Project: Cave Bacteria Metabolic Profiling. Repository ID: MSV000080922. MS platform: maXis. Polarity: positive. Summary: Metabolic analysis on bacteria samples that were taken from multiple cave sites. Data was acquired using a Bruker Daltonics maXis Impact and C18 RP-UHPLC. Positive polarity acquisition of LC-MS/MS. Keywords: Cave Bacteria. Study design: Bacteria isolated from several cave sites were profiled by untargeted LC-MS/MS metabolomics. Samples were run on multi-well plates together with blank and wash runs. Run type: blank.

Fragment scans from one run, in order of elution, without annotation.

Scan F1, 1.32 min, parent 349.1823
#M/Z;INTENSITY
105.0424;8
114.9979;10
121.0134;10
136.9299;11
142.0121;9
146.8616;10
159.0329;10
163.0081;10
177.9303;8
179.0323;8
192.9284;8
198.1372;9
199.0588;8
202.2123;10
203.0923;12
207.0490;11
209.9940;12
212.0876;8
224.0750;11
224.9000;8
225.0729;8
225.0938;8
227.1922;9
238.8954;9
249.9582;11
251.0719;9
253.0854;7
266.8335;9
273.0944;10
294.0689;8
301.1949;11
303.0295;9
318.0949;8
323.7962;8
333.2245;9
349.1849;100

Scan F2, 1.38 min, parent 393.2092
#M/Z;INTENSITY
99.9611;6
153.0340;6
154.9432;8
160.9915;7
170.0800;7
178.9790;7
181.0860;7
184.0107;6
187.0676;7
196.9636;6
197.0277;9
204.1473;7
213.0293;6
220.9643;9
239.0979;7
253.1105;6
257.1459;7
270.8518;7
275.1180;6
285.1384;6
303.1086;6
303.1831;11
304.9111;6
312.1735;6
313.2175;6
326.1537;6
327.1551;7
328.2140;6
332.0568;6
333.1843;8
365.2020;7
369.0796;7
377.1928;7
388.8516;7
391.1756;6
393.2075;100

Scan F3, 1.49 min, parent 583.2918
#M/Z;INTENSITY
237.1102;8
248.9184;8
258.0646;9
259.0190;8
261.1489;11
284.0451;13
309.9926;11
310.1572;9
313.0590;9
329.1724;8
349.2361;10
352.4344;9
355.6884;8
360.0994;9
375.0993;9
385.1015;10
396.1210;8
404.7125;10
407.1796;11
411.9627;10
426.9848;8
430.1864;12
431.1640;8
436.9578;9
452.0316;8
454.8507;7
463.2534;9
478.2487;8
525.2898;29
526.9283;9
532.2896;10
541.1776;11
546.2111;7
557.1309;8
576.9398;8
583.2938;100

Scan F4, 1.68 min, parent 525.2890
#M/Z;INTENSITY
133.0889;12
144.9574;11
172.0947;32
191.9962;11
199.0363;11
199.1204;11
201.1282;10
240.9612;12
242.0331;10
246.0701;10
264.0939;10
264.9370;12
272.9398;10
288.1371;11
293.1696;9
313.3056;11
324.1753;11
333.0393;12
339.1139;10
357.6596;10
370.1766;10
372.1488;12
374.1032;12
381.0487;11
396.1451;11
397.2101;10
398.0901;10
401.1259;10
411.3098;13
419.2451;16
427.0057;13
464.2684;10
485.1509;10
499.3604;11
503.9907;10
525.2867;100

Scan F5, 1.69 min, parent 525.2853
#M/Z;INTENSITY
110.9729;9
126.0347;10
132.0749;8
172.0064;10
188.0667;8
225.0369;10
227.0392;8
235.1189;10
241.0877;8
255.1068;11
257.0758;9
265.2057;9
270.1196;10
278.9195;9
282.9208;11
306.9834;11
307.0809;9
321.8530;12
323.0309;9
328.9887;9
332.9921;9
334.1102;10
338.9235;11
344.9221;10
356.2324;10
361.0924;9
369.1981;10
375.0995;10
405.1128;9
408.0508;10
413.3844;11
413.7401;9
425.1223;10
458.2488;9
523.2710;12
525.2873;100

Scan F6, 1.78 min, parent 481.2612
#M/Z;INTENSITY
100.0664;11
147.0010;11
151.0192;10
158.0784;13
159.0877;13
166.0060;10
169.0961;10
172.1079;13
238.9932;15
242.9645;12
252.1340;12
256.0344;11
261.0652;11
265.9894;12
284.9368;11
285.0912;10
286.9266;10
289.0924;10
305.0010;10
308.1404;13
317.1803;14
323.8885;15
328.9126;11
329.1794;11
337.1834;12
338.0929;11
357.8734;11
365.1032;11
371.1826;13
372.0601;11
374.9682;11
417.0739;12
456.8876;11
460.1822;11
479.2209;12
481.2599;100

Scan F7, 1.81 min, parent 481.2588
#M/Z;INTENSITY
101.0571;11
132.0771;13
164.9266;11
172.0951;19
180.0841;12
183.9431;11
212.9364;12
220.9670;10
224.9531;12
226.0546;11
268.1301;11
276.8614;11
278.9789;10
280.0523;10
293.1044;12
300.0156;12
300.9253;11
303.0116;19
316.0625;11
337.1969;11
341.1884;10
342.2466;12
343.1482;12
344.8220;10
351.2484;10
359.2414;15
362.3055;10
373.1385;11
390.4167;11
391.9185;13
392.0563;11
394.9624;11
402.2567;13
420.2748;13
434.2194;10
481.2587;100

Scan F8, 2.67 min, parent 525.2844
#M/Z;INTENSITY
120.0265;12
146.0671;9
149.9801;11
151.1484;11
153.1319;10
159.1500;12
162.1406;12
172.0958;16
184.0722;10
209.1788;10
211.1181;9
213.0344;10
223.1644;11
226.0601;10
252.8726;10
253.9738;9
255.2552;10
280.9673;12
285.1342;11
301.1416;18
302.1431;11
305.1809;9
310.1143;10
345.2274;11
345.2569;10
347.2247;9
387.2293;9
390.7774;9
394.1127;10
416.2209;9
429.7483;10
443.3329;9
507.3457;10
522.4738;12
523.6038;11
525.2839;100

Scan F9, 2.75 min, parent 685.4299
#M/Z;INTENSITY
109.0939;8
133.9821;7
172.0969;13
183.1753;7
190.1053;7
218.1419;7
240.0789;8
251.2363;7
259.0815;7
268.1069;7
269.9458;7
271.1326;7
283.1341;9
293.2028;7
297.2295;7
311.2967;7
313.7587;7
315.2009;7
321.2347;8
343.2163;13
347.1879;7
365.1346;7
379.2331;7
382.9467;7
399.1724;9
403.3174;7
431.2870;7
463.2055;8
470.0758;7
484.2655;7
517.4611;7
562.2090;7
566.2602;7
615.9153;7
629.0476;7
685.4279;100

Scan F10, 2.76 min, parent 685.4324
#M/Z;INTENSITY
97.0999;10
107.0851;11
123.1147;11
158.9572;10
172.1013;19
184.8852;11
202.8934;13
218.0834;10
222.9093;10
242.8434;10
253.2143;10
274.8768;10
281.1141;11
281.1708;10
282.2217;11
284.8190;13
291.2286;12
329.1984;10
335.2585;11
337.2743;10
343.2191;12
345.2000;13
358.8965;10
359.1564;13
365.8019;11
381.2370;12
394.2433;11
432.6504;11
439.3619;18
510.8220;15
533.4128;11
553.4486;10
583.0616;11
603.4390;10
683.8093;10
685.4302;100

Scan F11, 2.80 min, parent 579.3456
#M/Z;INTENSITY
48.0624;15
101.0668;15
123.1146;12
135.1164;14
140.0475;10
156.9534;12
158.0786;10
161.1297;12
176.1522;10
184.8866;13
185.1362;10
196.9685;12
213.1069;14
245.1159;14
254.1005;16
256.9889;10
271.1455;13
287.1483;11
301.1387;23
323.2513;13
326.0629;12
326.3070;11
341.0628;10
351.2402;10
355.2564;14
404.2317;12
409.1057;11
417.2719;11
423.3644;11
433.2953;10
454.3196;15
474.2435;11
515.5152;15
533.5042;11
577.4826;14
579.3430;100

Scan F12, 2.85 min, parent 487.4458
#M/Z;INTENSITY
64.0284;9
101.9883;11
123.1192;9
127.1191;13
134.9988;10
148.9838;18
151.1437;10
159.1176;12
172.0959;11
182.8930;13
224.9708;10
247.1995;10
249.1002;9
253.1574;12
254.0957;11
268.1103;9
281.0209;10
301.2113;10
303.2224;11
314.1956;12
317.2047;11
321.2927;9
327.2185;14
345.2167;11
347.0140;11
349.2635;11
373.2324;12
401.2422;14
409.9714;9
424.2570;10
431.0478;10
439.2537;14
445.4243;11
471.2834;9
485.4246;17
487.4430;100

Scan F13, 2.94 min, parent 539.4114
#M/Z;INTENSITY
121.8869;10
175.0146;100
176.0171;15
180.0251;10
184.8957;9
188.9805;9
199.0918;9
203.0633;9
219.1414;8
231.0910;10
245.0694;11
252.9770;8
254.0879;11
255.2204;9
256.2599;9
273.1361;9
283.2979;8
291.2272;12
303.0319;9
320.1213;9
332.3385;9
335.2584;9
357.1436;9
363.2931;8
363.4219;9
372.7346;9
422.1998;10
429.4024;8
457.9029;10
458.4327;8
491.3159;8
491.4173;11
495.3911;10
499.4520;10
534.9838;9
539.4083;18

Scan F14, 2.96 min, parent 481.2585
#M/Z;INTENSITY
109.1020;10
113.0615;11
121.1003;10
123.1167;13
148.9799;10
172.0969;11
177.1586;11
181.0531;13
183.1669;10
184.8918;14
198.9568;10
199.1139;9
202.1067;10
210.8205;12
213.1067;10
219.1175;10
225.1513;10
254.1192;11
256.1004;10
273.1718;10
280.9736;10
299.1889;10
300.0112;10
344.2103;15
357.2145;10
360.2075;11
381.3256;13
387.2837;11
421.2807;10
445.4485;10
448.4364;11
461.4273;29
478.2588;10
479.3212;13
479.4785;15
481.2601;100

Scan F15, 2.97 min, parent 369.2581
#M/Z;INTENSITY
95.0829;7
107.0849;7
117.0721;7
135.0053;7
156.9955;7
165.0003;8
175.1455;7
184.8837;15
186.0486;6
195.0036;7
201.1610;8
213.1646;6
222.1911;7
226.0627;7
227.0968;7
228.1326;7
233.2318;9
237.1092;6
242.8366;6
248.2062;9
256.0899;7
275.0904;7
278.2081;7
294.3263;6
310.1838;8
316.0826;6
324.3239;7
327.2312;6
328.2401;10
331.1973;10
336.3687;9
339.6907;6
345.1603;8
345.2453;6
357.2255;7
369.2561;100

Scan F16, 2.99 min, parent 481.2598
#M/Z;INTENSITY
105.0670;11
109.1019;10
111.1147;10
139.1103;11
141.1244;12
151.1139;11
158.0758;10
162.0163;14
162.9919;12
165.1654;13
170.1206;12
172.0957;19
181.1574;10
184.8872;14
186.1272;12
211.0369;10
216.9220;11
218.9967;13
225.1402;10
231.8828;11
253.0018;11
255.0992;10
263.2754;11
265.1753;11
272.1443;10
301.0862;11
315.1397;13
346.7834;12
364.3691;10
395.3324;10
417.2624;11
434.8351;17
463.1616;10
479.2471;10
479.4882;17
481.2584;100

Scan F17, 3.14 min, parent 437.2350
#M/Z;INTENSITY
97.0490;7
112.1189;8
123.1258;7
124.1226;9
158.9547;7
162.9975;7
177.0082;7
183.0625;8
184.8882;20
185.0078;8
186.8879;8
189.0000;7
199.0330;8
206.7854;9
213.2001;8
215.0500;8
223.2268;7
229.0379;9
230.2428;7
242.0573;7
259.0935;8
266.1351;9
285.2924;7
301.3286;7
313.1676;8
314.1710;7
317.3075;9
347.1807;9
358.3546;7
360.8273;9
390.2437;7
391.2103;7
403.3136;7
408.3431;7
435.2138;7
437.2334;100

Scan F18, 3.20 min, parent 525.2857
#M/Z;INTENSITY
61.9930;8
95.0838;7
116.0660;7
146.9070;8
172.1000;7
179.1064;8
184.8867;9
184.9122;7
201.0405;7
215.8876;7
217.0369;8
227.0257;7
245.1755;7
254.1086;7
258.1155;8
271.1296;8
284.8159;8
287.1118;7
293.1384;7
295.1402;7
298.8667;7
299.0833;8
305.1086;8
320.9047;8
328.1740;8
346.8773;7
403.3897;9
408.9461;9
431.3753;7
442.4511;9
447.4365;7
459.4446;9
502.5450;9
523.2772;16
523.5995;12
525.2853;100

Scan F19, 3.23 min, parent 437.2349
#M/Z;INTENSITY
86.0602;8
109.0981;9
126.1125;9
127.0339;11
134.9987;10
145.0169;10
149.1286;10
159.0012;8
162.9926;9
170.9916;13
171.1415;10
181.1337;10
184.8889;32
185.0201;9
189.0018;10
190.9991;9
192.9830;9
194.0143;10
205.0140;9
209.0266;11
217.0087;9
217.0836;10
219.0091;8
234.8441;12
239.0175;9
240.0786;9
241.0532;17
277.0695;9
299.1552;9
309.2611;11
315.1667;10
324.1887;9
331.1743;12
367.2115;9
398.9937;9
437.2342;100

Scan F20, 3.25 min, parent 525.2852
#M/Z;INTENSITY
127.8731;7
131.9672;6
135.1211;7
136.0747;6
164.9470;6
170.9958;8
172.0971;7
178.9944;6
184.8834;6
200.0296;7
223.0576;6
223.1793;8
226.9427;7
234.0952;6
236.0457;8
255.1250;7
258.9493;8
302.1535;6
305.1081;6
309.1770;6
311.1163;6
352.7209;6
358.9527;6
372.2089;7
388.6898;7
390.2707;7
416.8052;6
419.4187;6
481.4348;6
481.9321;7
484.4139;7
485.3725;8
496.1032;7
507.4085;6
523.5922;12
525.2855;100

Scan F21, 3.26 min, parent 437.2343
#M/Z;INTENSITY
116.9755;14
118.9640;7
125.1188;8
127.0921;7
129.1689;7
139.9982;8
141.0019;7
149.0225;7
150.0215;8
162.9947;9
163.9860;8
172.8725;8
174.9990;8
181.0453;8
184.8898;18
184.9793;9
188.9996;11
189.0406;8
208.0103;8
220.1017;10
229.0617;7
255.9417;10
288.7911;9
304.7957;8
304.8477;8
313.1627;18
317.1513;7
331.1834;9
344.1794;8
346.7952;7
349.1845;11
359.2089;7
363.0126;8
371.2393;8
435.4151;7
437.2344;100

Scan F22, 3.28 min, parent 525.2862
#M/Z;INTENSITY
87.0254;8
98.9715;8
116.9841;6
152.9919;6
155.1803;6
161.9912;8
175.0353;7
177.0000;6
177.1084;7
178.9252;7
184.8888;18
187.0153;7
190.1024;7
209.1183;7
220.8276;6
229.0315;7
240.0016;6
257.0876;10
260.9618;6
268.8949;6
277.0923;6
284.1716;7
340.1823;9
341.2243;7
363.7021;6
368.2158;7
370.8447;8
373.0605;7
417.4058;8
429.4474;7
477.5476;6
478.4602;8
481.3735;8
487.4985;8
522.5956;7
525.2850;100

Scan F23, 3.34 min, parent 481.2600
#M/Z;INTENSITY
136.9664;6
138.8736;7
165.1588;7
167.0700;8
172.0969;13
175.0009;8
176.9575;7
177.1824;7
181.0478;8
184.8869;7
190.9913;6
198.9989;6
199.0297;6
200.1249;8
211.8665;9
212.9123;7
237.2593;7
241.0403;12
251.0296;7
263.9274;7
267.9437;6
268.8686;7
285.8089;7
294.1526;7
295.0192;6
334.3376;8
346.6504;7
368.7153;9
399.8629;6
416.9792;8
418.2262;9
427.0160;8
437.7958;7
479.2426;6
479.4822;10
481.2588;100

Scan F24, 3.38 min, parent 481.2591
#M/Z;INTENSITY
97.1019;9
100.1118;9
109.0958;7
118.9639;9
131.0029;10
132.9852;8
140.9924;14
172.0948;7
177.1613;7
188.0878;7
190.9008;8
206.1994;6
214.8748;8
222.0433;8
235.1790;8
240.1155;6
259.0387;7
282.9933;7
284.8095;8
296.1232;7
297.8223;7
302.8137;7
319.7299;7
323.0905;9
330.9482;9
339.8120;6
348.9787;7
351.2438;7
366.1399;8
377.0410;8
386.8537;7
388.8503;8
392.3939;7
461.4269;8
479.4869;9
481.2594;100

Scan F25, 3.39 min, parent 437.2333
#M/Z;INTENSITY
101.0628;10
101.9621;8
109.0626;10
115.9715;9
125.0565;9
130.9802;8
136.0886;8
140.9924;8
151.1441;11
153.0187;8
154.9912;11
155.0417;10
165.1257;9
173.9980;9
174.9979;8
178.9890;8
179.0368;9
184.8882;15
189.9873;9
200.8597;8
218.9264;9
259.9064;11
270.7996;9
278.8553;8
286.8215;9
298.7870;9
314.7520;9
315.1577;10
326.7847;9
327.2220;10
333.1711;13
368.7881;9
399.2116;8
405.3434;8
412.1915;8
437.2337;100

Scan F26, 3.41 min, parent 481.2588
#M/Z;INTENSITY
123.1170;10
129.9745;7
135.0843;8
144.9906;11
148.9838;10
172.0902;11
177.0188;9
181.0991;8
201.0263;8
212.1420;9
214.0397;10
214.8694;8
215.8992;9
234.1198;7
254.9476;7
285.1883;8
299.9982;8
308.9921;9
313.1501;8
317.0030;8
318.7928;7
318.9668;8
330.8149;9
339.1132;9
345.7230;8
352.8221;10
354.7810;7
365.7451;9
375.2759;8
382.2198;10
388.7804;8
394.1133;7
398.1846;7
398.9463;9
423.2342;8
481.2606;100

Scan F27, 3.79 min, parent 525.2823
#M/Z;INTENSITY
148.8960;11
200.9890;14
275.9251;11
277.9893;12
280.1012;12
285.1725;11
306.1396;11
314.9915;12
318.8451;12
331.2190;14
334.8283;15
340.0719;12
373.8000;15
381.3680;12
382.2575;14
383.7591;12
386.0639;14
387.2841;11
387.8783;12
398.8339;11
399.8230;11
411.3923;11
422.8935;19
431.1126;11
433.9527;11
437.9453;11
440.4573;14
442.1181;17
456.0446;11
457.7191;13
462.1654;13
474.1259;13
484.5618;11
486.1296;14
517.1524;12
525.2870;100

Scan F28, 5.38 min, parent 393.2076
#M/Z;INTENSITY
97.9656;4
105.0339;5
112.9665;4
120.9386;5
128.9634;4
139.0215;4
141.9666;9
149.0225;13
157.0182;5
158.9922;5
165.0032;4
167.0317;4
188.0907;5
189.0980;6
193.0685;4
206.9281;4
213.0325;4
218.0481;5
222.1323;4
237.1954;4
239.1864;5
245.1409;4
251.8527;4
252.1367;6
280.8241;4
285.0906;5
293.8361;5
307.1740;5
311.1584;5
323.8808;4
325.1399;6
327.1669;5
329.1791;9
351.2217;4
376.2119;4
393.2071;100

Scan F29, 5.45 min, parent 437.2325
#M/Z;INTENSITY
81.1103;10
97.9695;10
141.9586;6
164.9241;8
167.1011;8
172.0868;7
176.9817;12
186.9992;7
188.0090;8
192.9553;6
193.0603;6
201.0487;7
204.1099;6
215.0616;6
230.0768;8
238.8546;6
257.0497;6
271.0017;8
273.0409;7
275.8168;6
284.0512;8
290.8318;6
293.0972;8
310.1581;6
317.2294;7
321.2890;8
338.1964;8
344.8695;6
349.2466;6
365.8437;6
389.1996;7
394.1564;8
404.7597;6
422.8700;9
435.2456;7
437.2317;100

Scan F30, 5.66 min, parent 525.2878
#M/Z;INTENSITY
108.0708;11
130.0835;13
138.0555;10
139.0405;8
158.0815;9
173.9959;8
182.0421;12
189.0437;12
191.0194;11
239.0886;8
244.1496;13
245.0331;10
266.9142;11
272.9395;9
313.8825;10
322.9699;8
324.9843;10
332.9700;9
337.1032;10
340.2309;11
344.9919;11
345.1802;10
370.0309;11
375.2494;10
391.0849;13
393.0056;9
399.1016;8
401.4559;11
421.8372;10
422.7972;9
438.0470;8
441.7199;10
463.1678;9
476.8894;8
522.2888;9
525.2820;100

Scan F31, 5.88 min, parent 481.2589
#M/Z;INTENSITY
103.0972;10
126.0945;9
171.1127;8
172.0971;20
174.1553;8
182.0388;13
198.8756;8
204.9852;9
210.9360;10
234.2532;11
239.1216;10
250.9416;8
254.0972;12
257.0143;8
259.0828;8
263.9082;8
264.8940;10
281.1071;8
293.2602;11
305.8652;9
309.2012;9
309.9427;9
329.1281;8
341.0517;9
341.2374;10
346.1992;9
348.1140;9
363.1904;10
368.1776;12
372.9414;11
382.8839;9
414.1510;8
417.2027;11
423.1267;10
434.1975;8
481.2594;100

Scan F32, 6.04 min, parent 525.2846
#M/Z;INTENSITY
127.1640;15
149.0082;11
164.9244;11
172.0966;17
204.0676;11
213.0256;11
216.9081;14
223.0966;11
224.8818;11
228.0314;14
237.1114;14
244.0284;11
247.1341;11
249.0942;12
255.1319;13
263.0732;12
268.9249;13
276.0384;11
279.8893;13
305.1711;12
308.9225;12
319.2227;10
328.8766;12
357.1480;13
370.9604;12
375.0683;12
382.9471;12
399.7808;11
407.7571;11
413.2020;15
417.0982;12
443.1873;11
465.1675;11
476.8236;12
515.4335;14
525.2888;100

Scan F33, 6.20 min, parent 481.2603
#M/Z;INTENSITY
109.1021;8
111.1128;8
129.0672;9
130.0945;9
152.0196;9
158.0836;11
158.9645;9
159.0222;8
172.0937;15
181.1095;9
200.0564;10
208.9259;9
220.9340;10
225.1942;10
231.1362;8
242.1250;8
249.1156;8
250.9323;10
254.0530;10
260.9523;8
263.1565;10
268.1035;8
277.1585;14
293.1835;10
308.0629;8
315.1896;8
319.1509;8
330.9844;9
345.0575;8
347.1765;8
362.9179;9
389.7996;10
415.1753;12
423.1968;8
459.1839;9
481.2597;100

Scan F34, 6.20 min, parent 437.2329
#M/Z;INTENSITY
150.9456;10
158.9620;11
160.0767;9
162.9744;11
167.0342;11
169.9965;11
170.0665;13
172.0944;11
174.9880;13
180.0117;12
183.0031;12
186.1058;11
195.9905;9
204.0359;12
212.0896;11
230.8854;10
234.0799;10
239.0972;9
254.0989;10
256.0816;10
258.8629;9
298.8764;14
316.1220;10
327.1478;12
327.2216;12
335.1745;15
340.9454;10
356.1187;10
362.2820;9
376.9987;9
380.8836;10
389.6779;9
393.2332;9
399.9230;10
434.5292;13
437.2322;100

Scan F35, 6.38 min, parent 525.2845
#M/Z;INTENSITY
142.9868;9
153.0107;9
161.1322;8
164.1132;9
168.0840;9
172.0958;11
179.1433;11
184.8983;8
185.1335;8
194.0030;8
194.9326;15
198.0748;8
200.1363;9
204.9312;8
215.0351;9
219.2145;8
233.0682;9
238.1207;8
242.1806;9
245.0723;9
268.1116;8
284.1247;9
285.9066;11
295.1867;8
310.9409;9
319.2290;10
321.1711;8
333.9092;8
368.8989;9
371.1816;8
421.1912;8
425.1658;9
440.7941;8
522.3600;9
523.2900;10
525.2842;100

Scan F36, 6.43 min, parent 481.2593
#M/Z;INTENSITY
95.0792;8
111.1149;9
140.9051;9
163.0277;8
166.1235;12
172.0948;9
179.8651;12
183.0246;9
186.1058;9
189.0554;9
199.0187;8
212.0925;11
213.2114;9
217.0805;8
224.9795;8
226.0691;9
231.1755;9
238.8882;8
248.0344;9
254.0963;14
255.0948;10
269.1460;9
271.1062;11
276.9501;8
277.2082;10
283.1740;9
289.8899;10
301.1764;11
305.2052;8
312.9773;9
345.2348;9
346.8766;9
367.1830;8
421.2322;9
479.2347;10
481.2585;100

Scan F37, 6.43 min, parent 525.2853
#M/Z;INTENSITY
107.9652;8
151.1484;8
195.0816;8
213.0141;17
219.0648;9
223.0932;9
226.0659;10
231.0546;8
240.0849;8
249.1019;8
249.1878;10
250.2023;8
252.1271;8
254.1002;9
255.9194;9
257.1866;8
260.0764;7
263.1952;8
265.0624;8
265.1304;8
269.2112;8
273.1425;10
277.1784;9
277.7082;8
307.1894;9
312.1585;8
321.1961;8
327.2305;7
359.2164;8
373.3794;8
387.2450;10
392.3508;8
399.2674;8
409.1664;8
445.7931;7
525.2861;100

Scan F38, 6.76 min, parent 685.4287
#M/Z;INTENSITY
122.0073;10
146.0716;13
148.0870;10
175.1297;12
191.1065;11
229.0312;11
229.0673;12
239.0353;11
239.0845;13
244.0927;12
249.1136;13
257.1255;12
261.1028;11
275.1134;11
283.2370;11
297.2767;10
304.2574;12
315.2032;10
316.2698;10
324.2916;11
327.2355;12
327.2839;10
331.1900;11
335.2430;10
343.2290;13
345.2120;15
357.0565;10
362.1149;11
377.2566;13
386.3021;10
393.9265;13
461.2769;10
515.3593;13
533.3150;11
654.4339;11
685.4304;100

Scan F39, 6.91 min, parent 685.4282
#M/Z;INTENSITY
99.0583;5
123.1209;6
130.0965;7
133.0835;6
172.0914;6
176.0146;5
203.0315;6
217.1063;6
263.2010;5
264.1241;5
286.0573;7
315.1853;6
322.1401;5
336.2007;6
337.1052;5
337.3133;6
343.2645;6
356.2154;5
365.2458;6
367.1363;5
401.3145;5
417.3647;7
433.1991;6
475.2922;6
540.3474;5
544.4797;6
554.3288;10
561.4344;5
626.8986;6
643.5281;6
644.5325;5
648.6088;6
672.1049;6
682.4822;5
683.6743;8
685.4277;100

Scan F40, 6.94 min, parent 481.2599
#M/Z;INTENSITY
97.0958;6
140.0003;6
148.9786;5
167.1060;5
175.0062;6
179.9955;5
183.1346;5
184.8874;19
186.1110;5
191.2056;5
240.0825;8
242.8893;6
243.8413;7
262.8145;6
284.1211;6
288.1695;5
296.1469;5
300.8140;5
301.2830;12
305.2083;5
339.3832;5
345.1938;5
347.1465;5
351.2548;5
356.1820;6
362.8607;5
363.2811;5
401.4027;5
421.2888;6
446.4181;5
461.4388;6
462.4305;5
479.2472;5
479.3386;8
479.4829;5
481.2584;100
